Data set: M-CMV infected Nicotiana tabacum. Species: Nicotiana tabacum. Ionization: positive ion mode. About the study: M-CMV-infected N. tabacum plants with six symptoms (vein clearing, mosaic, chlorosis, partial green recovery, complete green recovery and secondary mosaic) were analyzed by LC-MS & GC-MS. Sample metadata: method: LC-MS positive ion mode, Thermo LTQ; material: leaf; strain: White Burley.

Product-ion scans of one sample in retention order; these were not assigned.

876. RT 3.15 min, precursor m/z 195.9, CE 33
mass	Abundance
149.1	0.03
150.1	0.01
163.2	0.23
163.9	1.00
177.0	0.06
178.0	0.05
179.0	0.02
181.8	0.06

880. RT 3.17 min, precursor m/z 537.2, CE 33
mass	Abundance
204.0	0.01
281.1	0.03
298.7	0.02
301.2	0.03
343.2	0.32
357.3	0.24
375.2	0.47
487.3	0.02
503.1	0.03
504.3	0.02
505.3	0.04
519.1	1.00
520.2	0.03

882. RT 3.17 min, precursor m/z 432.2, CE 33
mass	Abundance
157.1	0.05
188.9	0.02
199.1	0.35
201.2	0.07
217.2	1.00
219.2	0.05
227.1	0.03
235.1	0.41
269.2	0.03
283.1	0.02
300.3	0.04
319.0	0.03
321.0	0.04
371.2	0.03
379.2	0.10
385.3	0.03
396.5	0.05
397.2	0.05
413.4	0.14
414.3	0.24
415.4	0.10
422.4	0.02

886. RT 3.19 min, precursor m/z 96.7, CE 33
mass	Abundance
95.8	0.92
97.0	1.00

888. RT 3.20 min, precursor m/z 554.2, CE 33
mass	Abundance
162.9	1.00
180.1	0.02
191.2	0.16
203.0	0.90
205.0	0.02
221.1	0.24
233.2	0.25
250.9	0.08
271.1	0.02
276.2	0.02
309.3	0.03
311.1	0.02
339.1	0.05
357.2	0.36
375.1	0.06
389.3	0.11
413.2	0.02
444.8	0.02
534.7	0.03
535.6	0.03
536.5	0.04
537.4	0.02

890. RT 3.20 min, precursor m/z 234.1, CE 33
mass	Abundance
217.1	1.00

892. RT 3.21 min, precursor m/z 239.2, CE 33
mass	Abundance
104.9	0.20
118.8	0.11
133.2	0.14
144.2	0.13
151.1	0.09
163.9	0.18
179.2	0.09
192.2	0.17
193.1	0.15
194.0	0.13
195.1	0.09
197.2	0.42
202.2	0.12
206.0	0.13
207.1	0.20
211.0	0.18
211.7	0.09
220.1	0.65
221.1	1.00
222.3	0.34
223.6	0.09
226.1	0.27

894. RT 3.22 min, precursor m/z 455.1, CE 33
mass	Abundance
239.1	1.00

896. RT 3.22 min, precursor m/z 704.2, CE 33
mass	Abundance
492.4	0.03
524.3	0.44
542.3	0.20
654.4	0.05
686.2	1.00

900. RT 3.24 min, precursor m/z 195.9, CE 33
mass	Abundance
163.2	0.20
163.9	1.00
167.0	0.01
177.0	0.07
178.0	0.08
179.0	0.03
181.2	0.02
182.0	0.04

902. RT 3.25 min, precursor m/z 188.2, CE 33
mass	Abundance
170.0	1.00
171.1	0.01

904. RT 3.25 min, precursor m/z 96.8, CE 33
mass	Abundance
69.0	0.01
96.8	1.00
